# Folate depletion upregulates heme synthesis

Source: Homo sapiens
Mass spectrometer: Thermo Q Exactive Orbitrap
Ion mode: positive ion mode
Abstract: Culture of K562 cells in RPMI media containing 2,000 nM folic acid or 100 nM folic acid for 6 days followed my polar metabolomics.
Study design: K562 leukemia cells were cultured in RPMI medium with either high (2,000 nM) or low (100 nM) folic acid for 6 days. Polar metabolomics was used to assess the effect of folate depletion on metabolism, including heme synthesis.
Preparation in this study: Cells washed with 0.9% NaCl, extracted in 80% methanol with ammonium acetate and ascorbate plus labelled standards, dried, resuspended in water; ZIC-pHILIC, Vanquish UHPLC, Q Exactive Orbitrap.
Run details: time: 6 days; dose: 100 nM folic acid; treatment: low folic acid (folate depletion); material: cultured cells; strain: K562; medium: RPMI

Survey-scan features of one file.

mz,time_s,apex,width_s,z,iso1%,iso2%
201.040,267,1.2e6,17,-,-,-
185.056,267,1.0e6,39,-,-,-
273.072,267,9.7e5,15,-,-,-
123.055,267,5.4e5,19,-,-,-
85.076,267,4.5e5,17,-,-,-
275.124,267,4.5e5,17,-,-,-
258.074,267,4.5e5,13,-,-,-
88.022,267,4.4e5,11,-,-,-
213.051,267,2.8e5,24,-,-,-
109.040,267,2.8e5,15,-,-,-
332.098,267,2.4e5,63,-,-,-
206.049,267,1.9e5,11,-,-,-
226.180,267,1.9e5,56,-,-,-
331.077,267,1.8e5,30,-,-,-
360.093,267,1.8e5,17,-,-,-
296.088,269,1.5e6,15,1,13,-
184.097,269,1.0e6,13,-,-,-
226.032,269,9.7e5,13,-,-,-
181.061,269,6.8e5,22,-,-,-
172.024,269,5.8e5,13,-,-,-
121.040,269,5.7e5,17,-,-,-
221.077,269,5.6e5,13,-,-,-
102.055,269,5.3e5,24,-,-,-
240.072,269,4.5e5,15,-,-,-
290.153,269,3.9e5,15,-,-,-
409.109,269,3.5e5,30,-,-,-
189.052,269,3.2e5,19,-,-,-
217.071,269,3.1e5,22,-,-,-
406.098,269,3.0e5,22,-,-,-
90.055,269,3.0e5,15,-,-,-
221.116,269,2.7e5,13,-,-,-
324.092,269,2.7e5,9,-,-,-
218.079,269,2.7e5,17,-,-,-
149.035,269,2.5e5,17,-,-,-
218.102,269,2.3e5,37,-,-,-
446.092,269,1.9e5,19,-,-,-
356.061,269,1.8e5,9,-,-,-
458.093,269,1.7e5,9,-,-,-
250.056,269,1.7e5,11,-,-,-
416.083,269,1.6e5,9,-,-,-
359.109,269,1.6e5,41,-,-,-
199.062,269,1.4e5,13,-,-,-
254.066,269,1.4e5,17,-,-,-
744.554,269,1.4e5,9,-,-,-
251.000,269,1.4e5,17,-,-,-
257.114,269,1.3e5,11,-,-,-
375.119,271,1.1e6,17,1,21,-
218.139,271,4.4e5,19,-,-,-
283.051,271,3.0e5,15,-,-,-
303.082,271,2.4e5,24,-,-,-
246.114,271,2.2e5,11,-,-,-
188.045,271,2.2e5,13,-,-,-
746.606,271,2.1e5,80,-,-,-
309.127,271,2.1e5,17,-,-,-
386.156,271,1.8e5,9,-,-,-
84.508,271,1.6e5,24,-,-,-
308.078,271,1.2e5,6,-,-,-
353.117,273,1.5e6,22,1,21,-
337.077,273,1.5e6,15,1,13,-
245.027,273,9.8e5,15,-,-,-
432.144,273,8.9e5,13,1,23,-
157.061,273,6.7e5,41,-,-,-
404.083,273,5.6e5,19,-,-,-
153.030,273,5.1e5,17,-,-,-
382.135,273,3.4e5,22,-,-,-
192.051,273,3.3e5,28,-,-,-
114.066,273,3.3e5,15,-,-,-
392.083,273,3.2e5,26,-,-,-
361.173,273,2.9e5,11,-,-,-
267.009,273,2.9e5,19,-,-,-
375.033,273,2.7e5,17,-,-,-
125.035,273,2.4e5,11,-,-,-
321.056,273,2.4e5,22,-,-,-
285.072,273,2.4e5,22,-,-,-
424.109,273,2.3e5,19,-,-,-
168.077,273,2.2e5,13,-,-,-
220.028,273,2.2e5,24,-,-,-
328.066,273,1.6e5,17,-,-,-
146.045,273,1.6e5,13,-,-,-
310.113,273,1.5e5,13,-,-,-
281.076,273,1.4e5,17,-,-,-
285.108,273,1.3e5,17,-,-,-
86.060,273,1.3e5,24,-,-,-
220.045,276,1.2e6,22,-,-,-
687.215,276,8.2e5,32,1,37,-
524.126,276,6.1e5,13,-,-,-
112.039,276,4.1e5,28,-,-,-
101.035,276,4.0e5,15,-,-,-
121.003,276,4.0e5,15,-,-,-
174.040,276,3.9e5,24,-,-,-
432.114,276,3.2e5,30,-,-,-
189.040,276,2.8e5,22,-,-,-
188.019,276,2.7e5,19,-,-,-
735.574,276,2.5e5,35,-,-,-
242.027,276,2.5e5,13,-,-,-
414.065,276,1.9e5,15,-,-,-
265.082,276,1.8e5,52,-,-,-
412.109,276,1.7e5,17,-,-,-
394.099,276,1.7e5,24,-,-,-
375.100,276,1.6e5,19,-,-,-
240.050,276,1.5e5,22,-,-,-
371.061,276,1.4e5,13,-,-,-
242.114,276,1.3e5,9,-,-,-
286.103,276,1.3e5,11,-,-,-
83.013,278,1.4e6,17,-,-,-
132.066,278,1.1e6,22,-,-,-
351.032,278,8.4e5,13,-,-,-
516.099,278,6.2e5,11,-,-,-
358.077,278,4.9e5,15,-,-,-
128.034,278,4.8e5,19,-,-,-
367.006,278,4.2e5,11,-,-,-
127.039,278,3.9e5,17,-,-,-
159.029,278,3.2e5,13,-,-,-
261.072,278,1.9e5,19,-,-,-
243.050,278,1.8e5,11,-,-,-
709.198,278,1.7e5,17,-,-,-
763.595,278,1.6e5,26,-,-,-
115.039,278,1.5e5,9,-,-,-
111.055,280,1.2e6,22,-,-,-
203.049,280,5.4e5,19,-,-,-
329.050,280,4.8e5,15,-,-,-
193.084,280,3.0e5,13,-,-,-
199.108,280,2.1e5,26,-,-,-
144.029,280,1.8e5,28,-,-,-
809.588,280,1.7e5,22,-,-,-
123.019,280,1.4e5,15,-,-,-
215.139,282,9.6e5,22,-,-,-
156.077,282,8.6e5,24,-,-,-
374.119,282,7.7e5,13,-,-,-
156.029,282,7.2e5,24,-,-,-
209.053,282,6.8e5,15,-,-,-
337.065,282,6.2e5,22,-,-,-
196.108,282,5.9e5,15,-,-,-
408.054,282,5.4e5,24,-,-,-
299.087,282,5.3e5,26,-,-,-
274.054,282,4.3e5,22,-,-,-
224.113,282,2.9e5,15,-,-,-
579.131,282,2.6e5,17,-,-,-
227.139,282,2.3e5,82,-,-,-
178.071,282,2.0e5,19,-,-,-
228.232,282,1.3e5,13,-,-,-
187.072,284,1.2e6,17,-,-,-
238.032,284,9.2e5,17,-,-,-
229.155,284,8.9e5,19,-,-,-
232.129,284,8.1e5,17,-,-,-
274.092,284,5.6e5,24,-,-,-
232.019,284,3.0e5,19,-,-,-
185.032,284,2.8e5,78,-,-,-
230.077,284,2.8e5,19,-,-,-
180.066,284,2.3e5,15,-,-,-
202.035,284,2.2e5,22,-,-,-
158.165,284,2.1e5,32,-,-,-
283.092,284,2.0e5,43,-,-,-
269.113,284,2.0e5,39,-,-,-
231.061,284,2.0e5,26,-,-,-
242.086,284,2.0e5,13,-,-,-
286.056,284,1.8e5,39,-,-,-
235.093,284,1.6e5,22,-,-,-
304.103,284,1.5e5,32,-,-,-
345.093,284,1.4e5,9,-,-,-
744.591,284,1.4e5,19,-,-,-
194.066,284,1.3e5,11,-,-,-
275.075,284,1.2e5,9,-,-,-
278.087,286,4.8e5,43,-,-,-
201.077,286,3.4e5,13,-,-,-
107.049,286,2.6e5,15,-,-,-
814.632,286,2.3e5,32,-,-,-
229.046,286,2.2e5,19,-,-,-
286.140,286,2.1e5,28,-,-,-
161.096,286,2.1e5,119,-,-,-
291.071,286,1.9e5,19,-,-,-
286.092,286,1.9e5,50,-,-,-
813.684,286,1.7e5,19,-,-,-
210.197,286,1.4e5,52,-,-,-
287.124,288,1.1e6,17,1,12,-
149.060,288,9.7e5,15,-,-,-
175.110,288,8.5e5,17,-,-,-
191.067,288,7.8e5,17,-,-,-
131.049,288,7.1e5,15,-,-,-
206.103,288,6.5e5,22,-,-,-
193.090,288,6.2e5,26,-,-,-
352.151,288,5.6e5,11,-,-,-
228.196,288,5.6e5,212,-,-,-
118.065,288,4.6e5,15,-,-,-
348.093,288,3.6e5,24,-,-,-
309.106,288,3.6e5,15,-,-,-
203.067,288,3.4e5,24,-,-,-
230.114,288,2.9e5,26,-,-,-
270.061,288,2.7e5,93,-,-,-
243.062,288,2.5e5,30,-,-,-
437.141,288,2.1e5,32,-,-,-
783.572,288,2.0e5,48,-,-,-
179.045,288,2.0e5,24,-,-,-
239.043,288,1.9e5,9,-,-,-
297.071,288,1.8e5,52,-,-,-
327.043,288,1.7e5,11,-,-,-
200.165,288,1.6e5,28,-,-,-
331.114,288,1.5e5,63,-,-,-
410.175,288,1.5e5,9,-,-,-
95.060,288,1.4e5,9,-,-,-
